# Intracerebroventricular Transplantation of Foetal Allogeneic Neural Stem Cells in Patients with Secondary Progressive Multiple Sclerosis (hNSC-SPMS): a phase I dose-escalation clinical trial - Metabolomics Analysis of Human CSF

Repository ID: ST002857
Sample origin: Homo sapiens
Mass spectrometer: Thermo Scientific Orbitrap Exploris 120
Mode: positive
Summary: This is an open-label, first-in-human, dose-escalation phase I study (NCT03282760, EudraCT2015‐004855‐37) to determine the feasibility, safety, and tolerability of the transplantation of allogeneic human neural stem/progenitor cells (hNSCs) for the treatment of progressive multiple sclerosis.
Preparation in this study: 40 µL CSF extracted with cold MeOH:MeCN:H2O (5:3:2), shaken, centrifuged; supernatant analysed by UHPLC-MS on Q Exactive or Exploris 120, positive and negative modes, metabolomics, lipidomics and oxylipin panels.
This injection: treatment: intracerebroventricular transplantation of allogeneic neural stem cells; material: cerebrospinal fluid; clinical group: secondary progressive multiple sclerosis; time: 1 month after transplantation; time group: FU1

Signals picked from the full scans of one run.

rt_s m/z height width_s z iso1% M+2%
227 828.8109 1.7e5 1 - - -
227 791.8455 1.5e5 1 - - -
227 422.8821 1.4e5 2 - - -
227 907.3280 1.4e5 1 2 97 -
227 490.8695 1.4e5 2 - - -
227 723.8584 1.3e5 1 - - -
227 757.8509 1.2e5 2 - - -
227 354.8946 1.2e5 2 - - -
227 558.8569 1.1e5 1 - - -
227 75.0998 1.1e5 3 - - -
227 817.2794 1.1e5 3 1 78 37
227 846.8335 1.0e5 1 - - -
227 284.9101 1.0e5 2 - - -
227 896.7971 9.4e4 1 - - -
227 612.1822 9.4e4 2 - - -
227 598.8484 8.6e4 2 - - -
227 737.3601 7.5e4 1 - - -
227 867.8190 7.5e4 1 - - -
227 854.8250 7.3e4 2 - - -
227 694.8319 7.1e4 1 - - -
227 762.8193 7.1e4 1 - - -
227 321.2401 7.1e4 2 - - -
227 132.0033 6.9e4 2 - - -
227 914.8204 6.0e4 1 - - -
227 626.8456 5.6e4 2 - - -
227 174.0292 5.6e4 2 - - -
227 185.1148 5.2e4 1 - - -
227 922.8133 5.0e4 2 - - -
227 869.2220 5.0e4 1 - - -
227 804.8448 3.5e5 1 - - -
227 101.0711 3.4e5 1 - - -
227 872.8322 3.4e5 1 - - -
227 974.8141 2.9e5 1 - - -
227 940.8205 2.6e5 1 - - -
227 736.8575 2.6e5 1 - - -
227 135.0030 2.1e5 3 - - -
227 859.8333 1.9e5 1 - - -
227 893.8272 1.9e5 1 - - -
227 693.1170 1.7e5 2 - - -
227 927.8194 1.4e5 1 - - -
227 961.8141 1.3e5 1 - - -
227 855.2074 1.3e5 3 1 79 42
227 873.3340 1.2e5 2 - - -
227 80.9479 1.1e5 1 - - -
227 566.1761 1.0e5 1 - - -
227 277.9102 9.8e4 2 - - -
227 901.8148 9.1e4 1 - - -
227 894.3280 7.8e4 1 - - -
227 969.8017 6.7e4 1 - - -
227 406.3380 5.6e4 1 - - -
227 535.1705 1.8e5 8 - - -
227 839.3401 1.1e5 1 - - -
227 941.3212 8.7e4 1 - - -
227 466.1273 8.2e4 1 - - -
227 589.8528 6.3e4 2 - - -
227 782.5676 5.8e4 2 - - -
227 105.9537 7.2e5 1 - - -
227 216.0192 4.9e5 1 - - -
227 521.1185 4.9e5 2 1 42 26
227 145.9792 4.4e5 1 - - -
227 88.1122 4.2e5 1 - - -
227 130.1591 3.8e5 1 - - -
227 213.1418 3.6e5 1 - - -
227 147.9774 3.1e5 1 - - -
227 116.1435 2.5e5 1 - - -
227 165.1135 2.5e5 1 - - -
227 218.0176 2.1e5 1 - - -
227 345.8976 2.0e5 2 - - -
227 242.9255 1.9e5 2 - - -
227 413.8850 1.8e5 2 - - -
227 946.2006 1.8e5 1 1 92 64
227 118.1228 1.7e5 2 - - -
227 413.2663 1.7e5 4 - - -
227 244.0505 1.6e5 1 - - -
227 150.1277 1.6e5 3 - - -
227 249.9153 1.3e5 1 - - -
227 481.8728 1.3e5 2 - - -
227 158.0964 1.2e5 4 - - -
227 317.9027 1.1e5 2 - - -
227 810.5996 1.1e5 3 1 43 -
227 248.1638 9.0e4 1 - - -
228 230.1400 6.0e5 1 - - -
228 508.8567 5.1e5 1 - - -
228 576.8444 3.8e5 1 - - -
228 575.1058 3.1e5 1 - - -
228 168.9194 2.4e5 3 - - -
228 338.3418 8.1e4 2 - - -
228 209.9460 4.9e5 1 - - -
228 314.8498 4.0e5 2 - - -
228 354.9321 3.5e5 2 - - -
228 119.0285 3.1e5 4 - - -
228 437.1936 2.1e5 1 - - -
228 94.5456 6.8e5 1 - - -
228 188.9785 6.7e5 1 - - -
228 132.0352 6.6e5 3 - - -
228 119.5281 5.8e5 3 - - -
228 167.9864 5.7e5 2 - - -
228 226.0121 5.4e5 2 - - -
228 161.9696 4.6e5 2 - - -
228 133.5301 4.3e5 2 - - -
228 145.9544 3.8e5 2 - - -
228 113.5185 3.7e5 2 - - -
228 142.9912 3.6e5 2 - - -
228 123.0405 3.6e5 1 - - -
228 291.8847 3.4e5 2 - - -
228 332.9112 3.4e5 1 - - -
228 118.0294 3.1e5 2 - - -
228 114.5585 3.0e5 2 - - -
228 307.8999 2.8e5 2 - - -
228 187.9813 2.6e5 2 - - -
228 78.9990 2.6e5 4 - - -
228 154.4857 2.5e5 1 - - -
228 69.9937 2.4e5 2 - - -
228 296.9657 2.1e5 1 - - -
228 435.3067 1.9e5 3 - - -
228 74.0322 1.8e5 1 - - -
228 128.0193 1.3e5 1 - - -
228 433.2978 7.6e5 3 2 48 -
228 271.9165 7.1e5 2 - - -
228 101.5090 6.6e5 2 - - -
228 285.8935 6.2e5 4 - - -
228 326.9202 5.6e5 3 - - -
228 142.9591 5.3e5 4 - - -
228 117.9597 5.3e5 3 - - -
228 83.5359 4.8e5 1 - - -
228 175.4918 4.2e5 4 - - -
228 185.9969 4.1e5 2 - - -
228 143.9809 4.0e5 3 - - -
228 421.7715 4.0e5 2 - - -
228 407.0663 3.9e5 2 2 55 -
228 112.5167 3.8e5 3 - - -
228 120.0256 3.6e5 3 - - -
228 114.5178 3.5e5 1 - - -
228 157.9885 3.3e5 2 - - -
228 333.0473 3.3e5 4 2 67 -
228 259.0286 3.1e5 4 - - -
228 108.5177 2.9e5 2 - - -
228 208.0153 2.8e5 2 - - -
228 96.5150 2.8e5 6 - - -
228 130.0351 2.8e5 3 - - -
228 83.0375 2.7e5 2 - - -
228 211.0105 2.4e5 2 - - -
228 101.0117 2.4e5 2 - - -
228 143.9968 2.3e5 2 - - -
228 204.0202 2.3e5 2 - - -
228 433.7714 2.1e5 1 - - -
228 101.0102 1.9e5 3 - - -
228 228.0076 1.8e5 3 - - -
228 425.7742 1.8e5 2 - - -
228 391.2842 1.4e5 4 - - -
228 789.6198 1.1e5 2 - - -
229 115.5162 6.9e5 3 - - -
229 434.3061 6.6e5 3 2 61 -
229 131.0350 6.3e5 2 - - -
229 103.0111 5.0e5 1 - - -
229 155.9874 4.5e5 3 - - -
229 183.9822 4.3e5 4 - - -
229 157.9738 3.7e5 4 - - -
229 172.9775 3.4e5 4 - - -
229 177.9813 3.1e5 4 - - -
229 161.9953 2.9e5 3 - - -
229 108.0151 2.8e5 2 - - -
229 131.0234 2.7e5 2 - - -
229 246.8625 2.6e5 2 - - -
229 131.0216 2.6e5 3 - - -
229 91.0277 2.5e5 3 - - -
229 120.5257 2.5e5 2 - - -
229 70.0126 2.4e5 2 - - -
229 95.0042 2.3e5 2 - - -
229 104.0305 2.2e5 2 - - -
229 261.4653 2.2e5 3 - - -
229 122.5249 2.1e5 2 - - -
229 169.0059 2.1e5 2 - - -
229 315.8906 2.1e5 2 - - -
229 384.3248 1.7e5 2 - - -
229 331.9149 1.4e5 4 - - -
229 222.0324 1.4e5 4 - - -
229 133.0313 1.2e5 1 - - -
229 811.6695 1.2e5 3 - - -
229 595.1383 1.1e5 2 - - -
229 200.0005 7.3e5 4 - - -
229 130.9583 6.7e5 2 - - -
229 338.9062 6.1e5 2 1 28 104
229 167.9634 5.8e5 2 - - -
229 107.0199 5.4e5 2 - - -
229 420.2900 5.3e5 2 2 55 -
229 200.9957 5.1e5 6 - - -
229 121.9580 5.0e5 2 - - -
229 299.8787 4.7e5 2 - - -
229 248.1476 4.6e5 4 2 31 -
229 132.9552 3.8e5 2 - - -
229 213.9462 3.7e5 4 - - -
229 215.0082 3.7e5 2 - - -
229 313.8937 3.3e5 2 - - -
229 125.5356 3.2e5 4 - - -
229 169.9602 3.1e5 2 - - -
229 119.5138 2.4e5 5 - - -
229 125.9537 2.0e5 3 - - -
229 254.6452 2.0e5 5 - - -
229 186.0004 1.9e5 2 - - -
